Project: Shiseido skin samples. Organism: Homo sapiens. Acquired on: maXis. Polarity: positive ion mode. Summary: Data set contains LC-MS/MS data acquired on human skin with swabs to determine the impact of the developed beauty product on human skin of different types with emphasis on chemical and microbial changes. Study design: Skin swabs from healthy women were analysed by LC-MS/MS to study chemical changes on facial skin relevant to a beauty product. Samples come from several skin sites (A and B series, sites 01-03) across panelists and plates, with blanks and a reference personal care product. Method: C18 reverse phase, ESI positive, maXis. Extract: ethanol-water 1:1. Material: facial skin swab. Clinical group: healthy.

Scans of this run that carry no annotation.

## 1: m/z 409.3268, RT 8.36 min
127.1013;8.9 163.1476;7.9 269.1504;6.4 271.0854;6.4 362.8156;1.1 406.3987;1.5 409.3283;100.0

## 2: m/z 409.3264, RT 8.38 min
111.0836;12.5 221.0023;7.2 283.0981;17.7 297.8287;8.8 405.9065;7.0 409.3325;100.0

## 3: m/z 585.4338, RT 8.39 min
239.1431;7.2 241.1733;3.9 318.8586;4.2 329.1271;4.7 403.1915;5.9 454.3986;4.0 548.9579;3.8 551.7835;4.0 583.4557;5.6 585.4350;100.0

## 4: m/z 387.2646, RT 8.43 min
187.1398;6.4 233.1826;5.4 249.9186;5.0 282.8632;8.4 311.2997;6.2 325.8254;3.7 340.8389;2.8 360.8541;4.5 382.0241;3.4 387.2639;100.0

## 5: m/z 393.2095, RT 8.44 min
97.0907;3.8 168.0016;9.3 254.8611;3.4 308.1259;0.9 321.2213;5.4 347.9632;4.8 391.3100;3.6 393.2109;100.0

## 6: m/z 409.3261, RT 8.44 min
157.0809;11.6 165.1659;9.6 240.0714;10.0 298.2121;18.8 331.8896;8.0 344.8212;12.7 345.8068;13.1 389.3155;11.8 407.1750;11.6 409.3295;100.0

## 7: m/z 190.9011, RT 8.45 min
190.0830;87.8 190.1501;100.0 191.0626;50.4

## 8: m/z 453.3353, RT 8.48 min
95.0833;8.0 156.1003;8.8 172.1157;11.3 220.1311;11.2 273.1557;16.4 284.8182;8.1 368.9917;9.2 451.2815;7.4 451.3312;15.1 453.3391;100.0

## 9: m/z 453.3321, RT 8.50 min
226.1197;4.3 248.1432;3.6 283.2417;5.0 287.1490;4.5 305.2353;3.3 340.8442;5.3 368.8682;4.1 395.7898;3.2 451.3422;14.6 453.3337;100.0

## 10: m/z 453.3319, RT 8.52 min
90.9768;4.7 283.1629;4.7 284.8081;11.2 301.2500;4.2 302.8223;3.9 319.0253;5.3 390.8532;6.2 432.8465;5.5 451.3375;30.3 453.3309;100.0

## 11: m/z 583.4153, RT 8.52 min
103.0759;3.3 157.0820;3.9 227.2026;4.0 267.1577;4.0 425.3032;3.6 520.7738;3.6 580.3877;3.5 581.4672;3.3 581.5409;3.6 583.4177;100.0

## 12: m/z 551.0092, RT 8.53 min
251.2474;57.4 296.1577;52.2 298.3468;56.1 304.8530;100.0 317.9477;50.3 356.8808;47.1 460.8129;56.1 490.0954;51.6 528.0029;59.3 534.4959;66.3

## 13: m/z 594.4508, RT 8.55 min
188.1026;13.0 195.1721;11.8 320.1837;11.7 470.3325;23.6 525.4334;11.2 560.8551;13.4 591.4675;12.2 592.3702;11.5 592.4937;15.1 594.4521;100.0

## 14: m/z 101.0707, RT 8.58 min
100.1126;12.1 101.0712;100.0

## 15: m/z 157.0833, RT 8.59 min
95.0837;20.1 101.0730;11.8 108.9853;7.7 123.0839;12.8 133.9723;6.7 157.0829;100.0

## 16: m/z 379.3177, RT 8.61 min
264.0707;27.0 312.9301;17.4 342.8428;15.1 363.2929;9.3 377.2008;19.4 379.3137;100.0

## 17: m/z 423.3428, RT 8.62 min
132.9873;6.7 240.9048;4.1 242.8459;4.6 300.1152;5.5 342.8535;10.4 348.9081;6.1 360.8456;8.6 361.3538;4.5 421.1979;6.4 423.3430;100.0

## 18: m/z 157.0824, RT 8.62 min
90.9786;29.1 123.0649;9.8 157.0846;100.0

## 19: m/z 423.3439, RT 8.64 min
222.9056;5.2 257.2261;10.1 308.9142;7.0 309.8859;4.4 325.2781;6.0 332.1537;7.0 378.8671;6.3 421.1876;4.6 421.3291;9.4 423.3455;100.0

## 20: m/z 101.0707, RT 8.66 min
101.0703;100.0

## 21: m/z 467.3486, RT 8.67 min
175.0895;34.4 213.0884;55.2 227.1757;39.9 241.2180;66.8 284.8120;37.4 331.1994;44.8 376.2088;43.5 411.2786;35.6 420.7744;54.0 465.3594;100.0

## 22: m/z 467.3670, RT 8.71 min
184.8952;4.8 261.2280;9.8 310.8426;5.8 400.9992;5.5 407.3128;5.1 418.7947;12.0 422.7939;11.4 452.7880;6.7 464.8302;7.4 467.3709;100.0

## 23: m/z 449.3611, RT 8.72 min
230.7447;3.3 242.9209;9.2 280.0840;8.1 362.8420;7.3 378.9346;10.6 403.8109;10.6 433.3540;12.5 447.2867;24.5 447.3450;13.4 449.3571;100.0

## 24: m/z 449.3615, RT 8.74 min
110.1139;13.9 158.9594;9.1 184.8917;12.2 226.2190;18.4 268.9605;10.8 311.1704;16.8 316.7997;11.4 429.0022;8.1 447.2892;7.9 449.3572;100.0

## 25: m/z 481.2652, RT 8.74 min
134.0884;16.0 177.1127;16.1 209.1091;24.3 229.9966;16.6 282.2810;23.5 298.8607;14.3 342.7621;14.9 479.3164;18.0 479.3678;18.2 481.2626;100.0

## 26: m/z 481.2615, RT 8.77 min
95.0839;12.6 177.1638;12.7 240.9227;12.6 263.8823;9.9 264.2648;10.0 434.8587;18.1 449.4482;8.6 460.7599;9.6 462.7476;10.3 481.2610;100.0

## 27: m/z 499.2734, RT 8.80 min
161.1437;5.7 255.0480;6.2 304.8598;8.4 330.1643;8.1 362.8350;6.5 423.2421;7.2 436.8549;13.6 497.3444;6.6 497.3804;9.7 499.2763;100.0

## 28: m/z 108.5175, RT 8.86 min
108.0793;100.0

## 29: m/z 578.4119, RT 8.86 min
123.1136;28.9 184.8864;54.3 191.1728;31.2 300.8900;34.1 307.2237;53.5 426.8391;28.0 426.8876;29.5 576.3896;32.4 576.5010;33.5 578.4077;100.0

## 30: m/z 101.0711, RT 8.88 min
100.9498;14.8 101.0712;100.0 101.0949;17.6

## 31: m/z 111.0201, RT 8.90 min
99.5132;100.0

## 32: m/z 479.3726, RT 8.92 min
119.0883;14.9 222.8075;6.4 258.2075;11.3 314.1813;7.4 338.8654;18.6 348.8168;6.0 376.2765;10.6 384.8105;10.9 431.9073;14.4 479.3672;100.0

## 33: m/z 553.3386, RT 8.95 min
99.0835;16.0 133.0814;14.1 316.2077;15.4 329.2213;16.8 420.7942;15.1 442.2223;16.0 497.2766;100.0 498.2761;50.6 551.4398;14.1 551.5170;16.8

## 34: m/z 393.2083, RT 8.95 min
90.9814;7.8 165.1305;4.0 236.1506;4.3 277.1753;4.1 299.0575;5.5 302.8842;4.7 322.2471;24.0 393.2072;100.0

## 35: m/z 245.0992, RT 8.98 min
136.1112;13.9 156.9909;8.7 163.0863;16.7 245.0984;100.0

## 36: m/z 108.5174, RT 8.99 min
108.0572;89.1 108.0823;100.0

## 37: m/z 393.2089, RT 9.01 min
149.0244;7.0 158.9666;5.6 210.1152;8.0 226.9540;6.5 252.9660;5.3 263.9878;4.8 306.8991;3.8 346.7869;3.9 391.2574;3.8 393.2093;100.0

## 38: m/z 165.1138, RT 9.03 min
124.0865;100.0 148.1024;80.7

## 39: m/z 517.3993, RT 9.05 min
158.9613;1.9 199.1560;2.5 213.2201;2.6 290.8406;1.8 312.2250;2.9 379.8036;1.7 452.7961;1.9 515.4059;2.1 515.8513;2.5 517.3962;100.0

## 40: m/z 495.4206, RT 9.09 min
93.0713;67.7 109.0977;72.5 159.1131;65.3 167.1126;70.9 217.1949;77.2 235.2064;66.1 419.3781;68.5 429.3286;77.2 475.9887;64.6 493.5349;100.0

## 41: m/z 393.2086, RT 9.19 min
90.9776;6.9 145.0007;6.2 158.9662;7.1 176.9707;5.7 199.9903;5.9 226.9541;7.2 257.0783;9.0 322.9728;4.2 391.2558;4.4 393.2074;100.0

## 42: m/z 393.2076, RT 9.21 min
90.9760;8.9 223.8743;5.4 226.9525;9.1 227.9520;4.4 281.8712;4.3 345.7579;5.5 352.1942;4.0 373.1703;2.1 393.2112;100.0

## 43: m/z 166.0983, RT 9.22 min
124.0882;47.2 149.0930;34.9 166.1014;100.0

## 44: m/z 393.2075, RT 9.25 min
158.9628;5.6 178.9007;4.0 188.9424;5.4 226.9538;12.0 236.1656;2.5 311.1485;3.6 322.9705;5.4 393.2094;100.0

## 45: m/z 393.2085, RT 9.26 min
158.9619;5.3 190.8955;4.4 226.9481;17.4 294.8581;4.1 333.3020;3.8 393.2086;100.0

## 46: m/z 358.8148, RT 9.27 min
106.9523;48.1 157.0841;61.7 175.0311;43.5 190.9137;56.5 208.9136;100.0 225.0555;42.9 257.1554;73.4 282.9048;35.1 302.0576;35.7 310.9023;48.1

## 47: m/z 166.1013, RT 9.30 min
123.0628;34.7 124.0868;100.0 149.0257;32.0

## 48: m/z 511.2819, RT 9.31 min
142.9391;100.0 144.9344;5.4 160.9501;14.0 209.1193;4.0 511.2795;13.8

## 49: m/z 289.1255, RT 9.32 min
179.1559;9.8 218.0690;1.9 218.9409;8.6 240.9130;5.6 242.9160;11.8 287.1488;9.4 287.1823;9.7 289.1254;100.0

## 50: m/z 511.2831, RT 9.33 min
142.9382;100.0 160.9486;16.4 511.2827;28.8

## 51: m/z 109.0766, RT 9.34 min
92.0516;19.9 109.0758;100.0

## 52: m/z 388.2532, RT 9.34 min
90.9777;97.5 137.1320;81.3 167.0299;90.0 226.9508;77.5 233.0600;37.5 237.1175;73.8 340.8359;100.0 342.7689;85.0 371.2398;83.7 372.2130;31.3

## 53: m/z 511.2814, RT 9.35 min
142.9384;100.0 144.9356;5.7 160.9503;13.9 511.2823;32.4

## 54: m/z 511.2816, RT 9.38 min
142.9383;100.0 160.9494;12.5 511.2808;19.4

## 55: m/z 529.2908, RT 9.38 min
117.0918;4.2 142.9380;100.0 158.9153;8.4 474.8320;4.2 511.2816;35.8 512.2893;8.4 513.2681;5.8

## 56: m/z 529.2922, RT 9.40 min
142.9376;100.0 144.9484;4.4 158.9147;8.1 511.2788;37.5 512.2802;13.7 527.2673;4.3

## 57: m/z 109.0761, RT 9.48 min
109.0770;100.0 109.3652;5.1

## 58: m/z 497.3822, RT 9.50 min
327.2032;4.2 372.2697;4.2 395.3210;4.9 416.2908;6.4 461.1508;4.4 497.3857;100.0

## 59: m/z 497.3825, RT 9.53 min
160.0824;10.6 371.2697;12.4 427.1621;5.1 457.3530;4.7 481.2880;7.5 497.3867;100.0

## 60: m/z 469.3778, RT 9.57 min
240.9217;11.1 288.1802;15.2 303.8304;11.4 335.8496;12.0 339.2433;9.2 344.8053;13.7 403.1780;9.7 433.2594;15.3 467.3355;10.8 469.3765;100.0
